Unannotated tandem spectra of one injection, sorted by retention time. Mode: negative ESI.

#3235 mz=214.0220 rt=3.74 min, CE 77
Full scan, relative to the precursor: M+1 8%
69.5634,831
69.2767,838
50.0509,999

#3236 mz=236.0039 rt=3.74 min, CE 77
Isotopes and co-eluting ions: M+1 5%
232.9147,63
192.1154,73
151.0261,999
63.0311,62
59.0142,104
53.0449,67

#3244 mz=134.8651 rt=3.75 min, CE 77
134.8656,999
99.9260,20

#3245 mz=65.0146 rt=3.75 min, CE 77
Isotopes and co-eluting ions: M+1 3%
65.0146,999
40.5672,20

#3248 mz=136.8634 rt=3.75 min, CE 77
136.8631,999
99.9253,37
59.0139,42
50.9767,36

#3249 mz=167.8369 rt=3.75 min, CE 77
132.8680,999
88.8740,107
71.8056,117
50.7499,130
47.2323,112

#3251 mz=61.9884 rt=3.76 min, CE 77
61.9885,999
45.9935,68

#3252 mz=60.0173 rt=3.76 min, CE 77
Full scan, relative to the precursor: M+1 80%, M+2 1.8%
60.0173,999

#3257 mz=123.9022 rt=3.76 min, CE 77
123.9024,999
82.0411,113
82.0301,92
41.0146,152

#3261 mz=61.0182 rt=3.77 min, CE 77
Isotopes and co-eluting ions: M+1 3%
61.0182,999
52.0439,5

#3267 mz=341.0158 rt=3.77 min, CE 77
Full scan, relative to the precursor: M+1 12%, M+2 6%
280.7193,71
151.0263,999
108.0210,105
104.9182,79
57.0115,70

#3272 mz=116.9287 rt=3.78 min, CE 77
116.9286,999
100.0358,30
99.9259,320
90.0102,46
59.0138,34
44.9263,37

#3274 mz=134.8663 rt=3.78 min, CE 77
134.8657,999
99.9260,35
76.3412,12
58.8117,12
57.8870,11
49.2359,12

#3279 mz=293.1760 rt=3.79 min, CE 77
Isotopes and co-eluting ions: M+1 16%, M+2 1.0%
293.1798,58
274.8846,28
236.1058,541
221.1549,999
221.1317,20
220.1472,446
193.1596,42
192.1161,81
178.0330,31
163.0179,26
148.0540,31
71.0141,71

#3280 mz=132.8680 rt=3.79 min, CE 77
132.8681,999
65.0146,32
57.6941,14
55.6308,13
41.0145,12

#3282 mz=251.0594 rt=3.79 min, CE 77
232.9413,231
207.9165,185
175.8054,111
151.0263,999
150.0179,499
109.9343,334

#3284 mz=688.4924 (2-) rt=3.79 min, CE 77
930.6962,45
354.5217,42
352.1728,39
281.2490,75
267.2320,67
255.2330,413
253.2174,999
253.1927,22
233.7314,42

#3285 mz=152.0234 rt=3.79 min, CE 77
109.0247,999
108.8503,123
108.0206,323
67.0374,119
67.0018,118
43.0020,229
41.9985,899

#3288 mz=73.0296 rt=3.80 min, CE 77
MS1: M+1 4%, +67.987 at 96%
73.0297,999
54.9009,19

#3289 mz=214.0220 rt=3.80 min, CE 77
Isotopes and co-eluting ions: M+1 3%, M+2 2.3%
212.2334,775
165.1393,755
115.7363,876
72.1657,999

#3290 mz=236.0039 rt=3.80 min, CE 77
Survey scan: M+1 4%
151.0265,999
85.0424,56
68.0022,60
61.9887,67
59.0141,69

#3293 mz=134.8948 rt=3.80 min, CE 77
134.8945,999
99.9260,84
74.0677,39

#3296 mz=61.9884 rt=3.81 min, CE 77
61.9885,999
45.9935,69

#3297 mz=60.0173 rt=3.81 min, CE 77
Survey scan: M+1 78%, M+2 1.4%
60.0173,999
59.9856,8

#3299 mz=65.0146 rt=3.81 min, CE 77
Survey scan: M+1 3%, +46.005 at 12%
65.0146,999
60.2237,16

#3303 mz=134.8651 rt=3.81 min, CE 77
134.8657,999
99.9259,30

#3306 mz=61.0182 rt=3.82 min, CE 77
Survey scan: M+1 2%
61.0182,999

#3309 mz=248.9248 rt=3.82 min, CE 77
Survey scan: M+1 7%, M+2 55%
248.9247,257
155.4111,109
151.0264,999
118.8990,112
112.5356,115
76.7827,115

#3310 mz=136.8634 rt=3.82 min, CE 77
136.8632,999
89.5220,44
60.5935,38
43.5123,39

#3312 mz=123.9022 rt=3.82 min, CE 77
123.9024,999
104.0980,48
91.1157,56
82.0415,145
41.0146,290

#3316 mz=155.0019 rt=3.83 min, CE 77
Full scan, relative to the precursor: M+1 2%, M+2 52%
85.2249,873
76.9123,861
76.3670,754
55.6844,919
53.5456,843
53.1206,999
52.6631,782
50.1546,833
40.6773,905

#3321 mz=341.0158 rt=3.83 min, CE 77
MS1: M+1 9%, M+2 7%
151.0264,999
89.0000,79
83.8403,88
79.5666,75
50.0899,95

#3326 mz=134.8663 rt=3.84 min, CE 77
134.8657,999
99.9259,27
85.8948,11

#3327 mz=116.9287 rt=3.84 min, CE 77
116.9286,999
99.9260,373
66.0540,37
66.0074,34

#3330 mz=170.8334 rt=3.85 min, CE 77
170.8334,999
126.0502,658
101.0847,618
82.0895,579
80.9670,659
40.0126,564

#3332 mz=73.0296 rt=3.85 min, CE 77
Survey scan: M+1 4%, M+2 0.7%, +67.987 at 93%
73.0296,999
51.4908,17

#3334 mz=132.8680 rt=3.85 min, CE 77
132.8681,999
100.9457,13
82.7029,12
65.0150,9

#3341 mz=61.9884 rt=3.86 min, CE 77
61.9885,999
45.9935,64

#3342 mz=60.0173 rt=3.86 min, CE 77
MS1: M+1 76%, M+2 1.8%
60.0173,999
59.9854,5

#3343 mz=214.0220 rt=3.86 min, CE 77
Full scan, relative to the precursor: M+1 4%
151.0265,999
121.8745,835
86.8702,943

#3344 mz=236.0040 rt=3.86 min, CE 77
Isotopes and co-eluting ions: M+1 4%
225.9339,77
192.1158,100
151.0265,999
108.0209,97
62.0066,69

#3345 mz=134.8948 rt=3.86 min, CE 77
134.8946,999
102.9501,41
99.9261,164
68.9850,47

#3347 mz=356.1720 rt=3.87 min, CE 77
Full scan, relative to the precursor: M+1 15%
324.7278,999
212.2624,900
87.3571,822
85.8374,885

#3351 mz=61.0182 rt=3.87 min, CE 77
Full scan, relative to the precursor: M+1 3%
61.0182,999

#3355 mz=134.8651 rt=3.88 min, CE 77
134.8657,999
99.9261,29
87.7047,11

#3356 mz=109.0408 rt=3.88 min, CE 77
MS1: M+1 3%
109.0409,683
82.0300,253
67.0303,999
53.0454,128

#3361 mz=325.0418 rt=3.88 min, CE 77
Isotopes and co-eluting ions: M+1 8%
274.2498,36
182.9331,34
180.0133,37
151.0263,999
108.0205,66
79.9576,57

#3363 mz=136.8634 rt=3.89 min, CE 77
136.8631,999
133.1134,26
99.9260,41
81.9870,23
59.0141,49

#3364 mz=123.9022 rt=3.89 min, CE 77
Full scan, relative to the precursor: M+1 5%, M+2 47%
123.9024,999
82.0414,163
82.0302,92
62.0562,47
41.0147,225

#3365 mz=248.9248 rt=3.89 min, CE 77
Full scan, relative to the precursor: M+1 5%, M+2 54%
248.9250,209
151.0262,999
88.5511,91
84.6186,112
76.2257,105
62.9023,104
52.8328,98

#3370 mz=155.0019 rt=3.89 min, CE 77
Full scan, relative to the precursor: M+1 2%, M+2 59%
62.6638,843
51.8515,882
51.2870,949
48.1280,999
42.6987,798
40.5133,912

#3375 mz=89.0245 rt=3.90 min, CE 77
89.0243,999
47.9592,186
43.0190,399

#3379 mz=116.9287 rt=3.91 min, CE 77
116.9287,999
99.9260,439
59.0138,64

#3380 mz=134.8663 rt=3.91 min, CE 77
134.8656,999
99.9261,25
93.8876,10
46.9196,10

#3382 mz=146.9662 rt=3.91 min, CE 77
71.0504,262
61.9884,999

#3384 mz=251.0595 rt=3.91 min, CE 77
232.9409,563
179.9524,308
151.0261,982
150.0186,999
109.9342,683

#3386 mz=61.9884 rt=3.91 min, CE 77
61.9885,999
45.9935,61

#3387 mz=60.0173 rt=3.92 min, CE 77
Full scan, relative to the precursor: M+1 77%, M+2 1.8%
60.0173,999

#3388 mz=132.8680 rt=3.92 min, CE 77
132.8680,999
125.8995,8
91.8765,9
65.0146,9

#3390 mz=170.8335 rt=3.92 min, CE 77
170.8336,999
99.1187,491

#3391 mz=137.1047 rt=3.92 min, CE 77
137.1045,999
121.9903,68
99.9265,83
92.9769,79

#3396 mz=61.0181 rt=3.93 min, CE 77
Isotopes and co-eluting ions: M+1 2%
61.0182,999

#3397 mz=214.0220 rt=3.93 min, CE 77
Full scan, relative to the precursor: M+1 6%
146.9087,999
88.2110,876
88.1933,876
77.6684,940
65.5239,714
64.7619,888

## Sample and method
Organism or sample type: Escherichia coli
Acquired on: Thermo Orbitrap Exploris 240
Preparation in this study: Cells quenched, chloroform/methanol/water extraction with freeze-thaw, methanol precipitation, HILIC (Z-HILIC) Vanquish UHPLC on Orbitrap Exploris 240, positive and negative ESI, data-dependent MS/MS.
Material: bacterial cell pellet
Time: 4 h
Treatment: untreated growth control
Strain: clinical isolate
Project: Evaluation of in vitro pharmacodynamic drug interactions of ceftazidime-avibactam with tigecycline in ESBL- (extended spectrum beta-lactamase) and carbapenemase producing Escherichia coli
